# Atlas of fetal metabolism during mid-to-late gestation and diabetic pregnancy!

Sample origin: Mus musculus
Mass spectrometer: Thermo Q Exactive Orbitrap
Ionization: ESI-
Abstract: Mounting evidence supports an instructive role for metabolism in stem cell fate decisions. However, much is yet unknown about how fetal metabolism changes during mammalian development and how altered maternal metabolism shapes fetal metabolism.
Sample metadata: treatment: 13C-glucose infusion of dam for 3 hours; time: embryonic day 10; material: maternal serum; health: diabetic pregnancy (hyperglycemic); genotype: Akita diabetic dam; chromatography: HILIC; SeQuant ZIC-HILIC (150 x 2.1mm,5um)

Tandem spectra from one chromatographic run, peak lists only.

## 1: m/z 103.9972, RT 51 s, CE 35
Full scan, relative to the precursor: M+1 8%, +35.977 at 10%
mass/charge, RA
60.0075, 1000
73.1915, 52
79.1052, 43
87.5300, 40
74.5174, 38
51.9552, 37

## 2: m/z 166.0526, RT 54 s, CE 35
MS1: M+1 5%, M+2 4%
mass/charge, RA
166.0526, 1000
79.9557, 357
68.9941, 39
80.9635, 29
122.9659, 19
140.9766, 9
79.9356, 8

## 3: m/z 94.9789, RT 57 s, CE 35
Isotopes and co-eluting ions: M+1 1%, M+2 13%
mass/charge, RA
76.9684, 1000
94.9789, 783

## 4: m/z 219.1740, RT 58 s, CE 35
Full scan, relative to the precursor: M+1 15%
mass/charge, RA
219.1741, 1000
219.2578, 14
219.1386, 14
219.1156, 7
219.2203, 6
219.0780, 6
219.1316, 5

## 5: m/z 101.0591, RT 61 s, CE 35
mass/charge, RA
56.9943, 1000
101.0591, 806
60.9915, 574
61.9868, 102
99.0411, 43

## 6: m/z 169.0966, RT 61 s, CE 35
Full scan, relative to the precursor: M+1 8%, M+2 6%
mass/charge, RA
169.0965, 1000
71.0123, 51
142.1219, 33
125.0958, 31
125.1063, 29
68.0125, 25
82.0282, 24
84.9790, 23
128.0159, 22
70.9137, 20

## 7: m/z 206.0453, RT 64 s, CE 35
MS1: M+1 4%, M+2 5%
mass/charge, RA
166.0526, 1000
79.9556, 72

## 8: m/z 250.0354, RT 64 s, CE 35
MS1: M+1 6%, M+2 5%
mass/charge, RA
166.0527, 1000
79.9559, 34

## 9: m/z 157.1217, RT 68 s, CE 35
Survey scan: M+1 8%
mass/charge, RA
157.1217, 1000
113.0590, 120
134.9717, 43
113.0949, 27
154.8127, 27
124.9278, 27
57.9244, 24
61.8972, 22
62.0527, 21

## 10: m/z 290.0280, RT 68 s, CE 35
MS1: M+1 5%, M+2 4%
mass/charge, RA
166.0527, 1000
54.5436, 74
136.1257, 70
68.6011, 69
154.7971, 67
92.8029, 66
110.3727, 64
56.5769, 58

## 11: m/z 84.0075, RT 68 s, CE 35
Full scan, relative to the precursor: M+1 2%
mass/charge, RA
75.7134, 1000
75.8555, 846
50.4692, 804

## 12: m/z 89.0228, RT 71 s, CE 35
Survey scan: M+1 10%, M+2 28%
mass/charge, RA
89.0228, 1000
73.0098, 92
71.0120, 39
59.0124, 35
74.9891, 35

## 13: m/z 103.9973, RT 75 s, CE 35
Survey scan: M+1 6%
mass/charge, RA
60.0076, 1000
59.0125, 53

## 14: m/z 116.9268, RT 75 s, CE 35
mass/charge, RA
116.9268, 1000
60.9916, 774
72.9680, 345
73.0279, 309
99.9241, 164
72.9643, 52
59.0122, 43
63.9847, 40
84.9134, 38
99.0070, 38
56.0347, 32

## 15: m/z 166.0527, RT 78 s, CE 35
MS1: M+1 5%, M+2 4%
mass/charge, RA
166.0526, 1000
79.9557, 355
68.9941, 46
80.9634, 28
122.9658, 12

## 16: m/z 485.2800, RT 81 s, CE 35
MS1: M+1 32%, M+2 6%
mass/charge, RA
485.2800, 1000
53.9213, 48
53.9184, 10
469.2485, 7

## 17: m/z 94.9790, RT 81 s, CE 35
mass/charge, RA
76.9684, 1000
94.9789, 759

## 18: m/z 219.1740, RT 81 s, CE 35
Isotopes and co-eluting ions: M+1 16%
mass/charge, RA
219.1741, 1000
219.2658, 12
219.0946, 10
219.2108, 8
219.2161, 8
219.1159, 7

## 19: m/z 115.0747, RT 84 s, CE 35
mass/charge, RA
71.0123, 1000
115.0748, 537
68.9940, 119
71.0486, 114
87.9335, 66
59.0124, 64
97.0280, 61

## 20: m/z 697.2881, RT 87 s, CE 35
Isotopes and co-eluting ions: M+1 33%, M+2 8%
mass/charge, RA
60.9915, 1000
297.1244, 42
78.9574, 30
367.1662, 26

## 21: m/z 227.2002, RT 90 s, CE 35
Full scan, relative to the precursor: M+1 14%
mass/charge, RA
227.2002, 1000
227.1634, 13
227.1111, 12
227.2477, 11
227.2764, 7

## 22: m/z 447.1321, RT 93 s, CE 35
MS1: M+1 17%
mass/charge, RA
447.1318, 1000
78.9574, 47
148.9992, 35
417.1223, 10
179.0101, 10
158.9239, 7
205.1587, 6

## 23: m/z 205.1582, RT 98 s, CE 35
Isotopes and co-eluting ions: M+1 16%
mass/charge, RA
205.1582, 1000
178.0937, 11

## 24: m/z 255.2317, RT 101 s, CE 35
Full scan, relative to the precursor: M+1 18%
mass/charge, RA
255.2316, 1000
255.1152, 10
255.3326, 10

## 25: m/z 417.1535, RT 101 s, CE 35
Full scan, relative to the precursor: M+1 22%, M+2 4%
mass/charge, RA
135.0434, 1000
91.0536, 39

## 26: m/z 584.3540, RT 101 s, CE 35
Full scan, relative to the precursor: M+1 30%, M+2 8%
mass/charge, RA
283.2629, 1000
152.9941, 738
78.9574, 401
124.9992, 255
180.0176, 106
96.9679, 69
437.2649, 60
111.9550, 55
179.0098, 47
163.0148, 46
238.0838, 33
110.9837, 33
136.9991, 29
492.3072, 29
171.0048, 29
151.0149, 29
463.2804, 27
99.0070, 27

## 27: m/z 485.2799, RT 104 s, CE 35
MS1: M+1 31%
mass/charge, RA
485.2802, 1000
53.9213, 48
53.9184, 11
469.2490, 6

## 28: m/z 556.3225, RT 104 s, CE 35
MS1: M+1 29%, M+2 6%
mass/charge, RA
255.2316, 1000
152.9941, 688
78.9574, 354
124.9992, 222
180.0176, 104
96.9679, 61
409.2337, 60
111.9551, 48
179.0098, 46
163.0148, 39
435.2497, 33
110.9836, 33
464.2761, 31
151.0149, 29
171.0046, 27
136.9992, 27
238.0834, 24

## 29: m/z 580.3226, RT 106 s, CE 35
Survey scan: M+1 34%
mass/charge, RA
279.2315, 1000
152.9941, 848
78.9574, 353
124.9991, 171
180.0175, 69
433.2337, 57
96.9679, 54
179.0098, 49
171.0048, 41
111.9550, 38
221.1534, 36
238.0840, 30
293.2476, 30
110.9835, 29
181.0255, 29
163.0147, 26
459.2492, 23
488.2764, 22

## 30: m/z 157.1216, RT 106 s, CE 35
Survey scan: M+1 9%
mass/charge, RA
157.1217, 1000
157.1726, 13
157.1005, 13
157.1493, 10
157.0643, 10
157.0860, 9

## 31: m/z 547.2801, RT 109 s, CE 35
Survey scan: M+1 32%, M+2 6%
mass/charge, RA
485.2800, 1000
53.9213, 47

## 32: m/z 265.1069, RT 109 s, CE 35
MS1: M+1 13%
mass/charge, RA
85.0279, 1000
59.0123, 477
97.0278, 383
69.0330, 267
96.9584, 226
71.0123, 107
155.0697, 99
79.0173, 68
247.1316, 67
221.1540, 44
57.0329, 44
135.0433, 40
67.0173, 38
72.9914, 36
119.0485, 36
78.9571, 32
177.0541, 32
149.0596, 32

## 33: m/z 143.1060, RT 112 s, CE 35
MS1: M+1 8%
mass/charge, RA
143.1060, 1000
113.0960, 6
99.0801, 6
141.1692, 6
102.9565, 6
57.0327, 5

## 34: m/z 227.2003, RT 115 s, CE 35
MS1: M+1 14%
mass/charge, RA
227.2003, 1000
209.1650, 13

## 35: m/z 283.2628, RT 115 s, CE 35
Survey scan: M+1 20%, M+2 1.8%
mass/charge, RA
283.2629, 1000
283.1341, 11
283.3274, 10

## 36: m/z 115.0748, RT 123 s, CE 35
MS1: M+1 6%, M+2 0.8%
mass/charge, RA
115.0748, 1000
71.0122, 37
110.0567, 19
111.2912, 18
66.3540, 16
93.5425, 14
77.6416, 14
50.5280, 13

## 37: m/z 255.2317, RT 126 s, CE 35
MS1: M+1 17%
mass/charge, RA
255.2316, 1000
255.1882, 13
255.2874, 12
255.1183, 11

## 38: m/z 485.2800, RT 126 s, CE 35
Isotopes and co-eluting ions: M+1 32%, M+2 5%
mass/charge, RA
485.2802, 1000
53.9213, 49
53.9184, 11
469.2486, 6

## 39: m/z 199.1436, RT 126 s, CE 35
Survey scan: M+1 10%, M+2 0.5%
mass/charge, RA
181.1330, 1000
119.0486, 117
128.9951, 49
182.1365, 49
199.1449, 30

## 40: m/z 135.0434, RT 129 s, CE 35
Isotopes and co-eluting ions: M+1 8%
mass/charge, RA
135.0434, 1000
91.0536, 492
108.0201, 34
107.0484, 31
93.0333, 19
73.9622, 13

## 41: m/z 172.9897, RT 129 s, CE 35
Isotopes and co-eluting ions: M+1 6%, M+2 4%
mass/charge, RA
93.0329, 1000
172.9897, 611
79.9557, 139
94.0361, 34

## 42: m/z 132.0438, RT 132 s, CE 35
mass/charge, RA
73.0279, 1000
115.9193, 745
80.9635, 575
69.0326, 320

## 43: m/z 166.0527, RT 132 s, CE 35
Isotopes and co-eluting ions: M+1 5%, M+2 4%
mass/charge, RA
81.9514, 1000
153.0040, 210
125.0951, 110
83.0840, 63
74.9192, 55

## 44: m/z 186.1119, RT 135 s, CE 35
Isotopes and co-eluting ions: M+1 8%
mass/charge, RA
125.0954, 1000
186.1119, 707
97.0642, 65
142.1220, 64
107.0484, 63
168.1017, 26
126.0990, 25
123.0798, 22
79.9558, 21
125.0588, 20

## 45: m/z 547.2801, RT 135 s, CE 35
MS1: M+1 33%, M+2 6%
mass/charge, RA
485.2801, 1000
53.9213, 48

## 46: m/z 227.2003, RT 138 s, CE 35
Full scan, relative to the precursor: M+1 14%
mass/charge, RA
227.2003, 1000
209.1644, 16

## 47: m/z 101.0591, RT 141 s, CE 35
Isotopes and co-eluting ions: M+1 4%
mass/charge, RA
101.0591, 1000
56.9943, 230
60.9915, 135
73.0278, 20
57.0329, 17
99.0411, 11
59.9331, 6

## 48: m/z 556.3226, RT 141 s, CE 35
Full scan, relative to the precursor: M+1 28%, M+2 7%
mass/charge, RA
255.2316, 1000
152.9942, 668
78.9574, 348
124.9992, 214
180.0175, 90
409.2342, 63
96.9679, 54
111.9551, 47
179.0096, 42
163.0149, 41
464.2751, 36
110.9836, 35
435.2496, 33
151.0151, 31
136.9988, 25
171.0050, 23
419.2559, 23
238.0832, 20

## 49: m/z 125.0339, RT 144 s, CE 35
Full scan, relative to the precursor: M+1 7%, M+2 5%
mass/charge, RA
125.0339, 1000
83.9893, 30
81.0330, 24
79.9562, 19
74.8921, 16

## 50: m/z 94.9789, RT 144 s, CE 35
mass/charge, RA
76.9684, 1000
94.9789, 730

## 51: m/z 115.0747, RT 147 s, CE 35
mass/charge, RA
115.0747, 1000
71.0122, 177
71.0486, 33
68.9939, 31
105.9716, 14

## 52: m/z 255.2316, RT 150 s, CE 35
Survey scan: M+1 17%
mass/charge, RA
255.2315, 1000
255.1291, 9
255.1777, 9
255.1842, 8

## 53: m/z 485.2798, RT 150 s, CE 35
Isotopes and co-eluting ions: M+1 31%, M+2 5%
mass/charge, RA
485.2801, 1000
53.9213, 48
53.9184, 11
469.2490, 6

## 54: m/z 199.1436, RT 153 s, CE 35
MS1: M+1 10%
mass/charge, RA
181.1329, 1000
128.9951, 254
68.9941, 62
58.9922, 54
146.9857, 44
182.1364, 40
119.0486, 33
199.1445, 30

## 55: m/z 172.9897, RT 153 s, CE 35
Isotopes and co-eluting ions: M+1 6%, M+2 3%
mass/charge, RA
93.0329, 1000
172.9897, 647
154.9458, 152
79.9557, 150
94.0282, 80
94.0360, 27
130.0856, 24
131.0892, 21
93.0573, 21

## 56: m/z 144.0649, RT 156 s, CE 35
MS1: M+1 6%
mass/charge, RA
87.0072, 1000
102.0547, 968
59.0123, 728
61.9868, 711
101.0866, 655
85.0279, 625
91.9732, 529

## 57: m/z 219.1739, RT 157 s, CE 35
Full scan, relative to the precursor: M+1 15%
mass/charge, RA
219.1742, 1000
139.0386, 14

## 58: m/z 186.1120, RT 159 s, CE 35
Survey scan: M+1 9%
mass/charge, RA
125.0954, 1000
186.1118, 745
142.1218, 70
97.0642, 58
168.1013, 36
123.0802, 23
126.0988, 21

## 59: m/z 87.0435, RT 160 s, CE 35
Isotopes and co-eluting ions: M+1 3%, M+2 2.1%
mass/charge, RA
87.0435, 1000
87.0655, 22
87.0189, 12
87.0073, 11

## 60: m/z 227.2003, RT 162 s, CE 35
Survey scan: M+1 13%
mass/charge, RA
227.2003, 1000
209.1649, 5

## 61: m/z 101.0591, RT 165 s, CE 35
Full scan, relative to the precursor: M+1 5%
mass/charge, RA
101.0591, 1000
56.9943, 442
60.9915, 241
73.0279, 26
99.0410, 17

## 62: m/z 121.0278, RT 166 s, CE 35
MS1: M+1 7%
mass/charge, RA
121.0278, 1000
93.0330, 137
75.9527, 28

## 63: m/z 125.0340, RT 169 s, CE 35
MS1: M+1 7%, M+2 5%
mass/charge, RA
96.9584, 1000
125.0338, 851
81.0330, 131
79.9556, 22

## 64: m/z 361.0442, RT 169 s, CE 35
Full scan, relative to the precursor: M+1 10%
mass/charge, RA
62.9624, 1000
186.1125, 587
80.9732, 564
166.0520, 507
231.0625, 356
132.0465, 337
151.0151, 333
158.1957, 323
75.9451, 298
149.0766, 292

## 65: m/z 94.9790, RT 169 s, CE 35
mass/charge, RA
76.9684, 1000
94.9789, 648

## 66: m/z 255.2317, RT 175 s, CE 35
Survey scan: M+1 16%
mass/charge, RA
255.2316, 1000
255.0878, 18
255.1326, 10
255.2864, 9

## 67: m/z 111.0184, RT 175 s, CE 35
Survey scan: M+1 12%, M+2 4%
mass/charge, RA
111.0183, 1000
67.0175, 9

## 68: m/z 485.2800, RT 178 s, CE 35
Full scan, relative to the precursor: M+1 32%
mass/charge, RA
485.2801, 1000
53.9213, 48
53.9185, 10
242.9819, 9

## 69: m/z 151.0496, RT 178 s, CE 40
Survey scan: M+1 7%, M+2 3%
mass/charge, RA
80.9635, 1000
78.9573, 952
110.0343, 493
122.0359, 254
107.0490, 200
136.0156, 128
151.0501, 125
79.9558, 102
96.0608, 63
108.0436, 62
111.8672, 59
98.8807, 58

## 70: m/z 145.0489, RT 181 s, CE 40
mass/charge, RA
87.0070, 1000
59.0124, 681
71.0488, 584
85.0279, 549
120.0649, 540
84.1152, 438
57.0329, 430
69.9147, 421

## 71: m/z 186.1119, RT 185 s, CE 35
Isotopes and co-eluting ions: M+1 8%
mass/charge, RA
125.0955, 1000
186.1119, 760
142.0644, 210
142.1218, 65
97.0641, 64
168.1017, 29
126.0990, 27
87.0435, 21
143.0687, 21
123.0800, 21

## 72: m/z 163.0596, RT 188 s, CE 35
mass/charge, RA
96.9645, 1000
163.0606, 999
101.0230, 777
80.9635, 716
53.9266, 575
65.0706, 570
53.0806, 551
149.9277, 527
100.1275, 510
123.9653, 506
75.0071, 502

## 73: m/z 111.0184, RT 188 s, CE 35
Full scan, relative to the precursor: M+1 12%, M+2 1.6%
mass/charge, RA
68.9941, 1000
69.0329, 73
87.0071, 41
85.0280, 38
73.9636, 33
51.9438, 24

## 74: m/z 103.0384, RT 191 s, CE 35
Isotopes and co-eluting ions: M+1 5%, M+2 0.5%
mass/charge, RA
103.0384, 1000
57.0331, 465
85.0277, 30
101.0228, 26
60.0074, 20
59.0124, 13
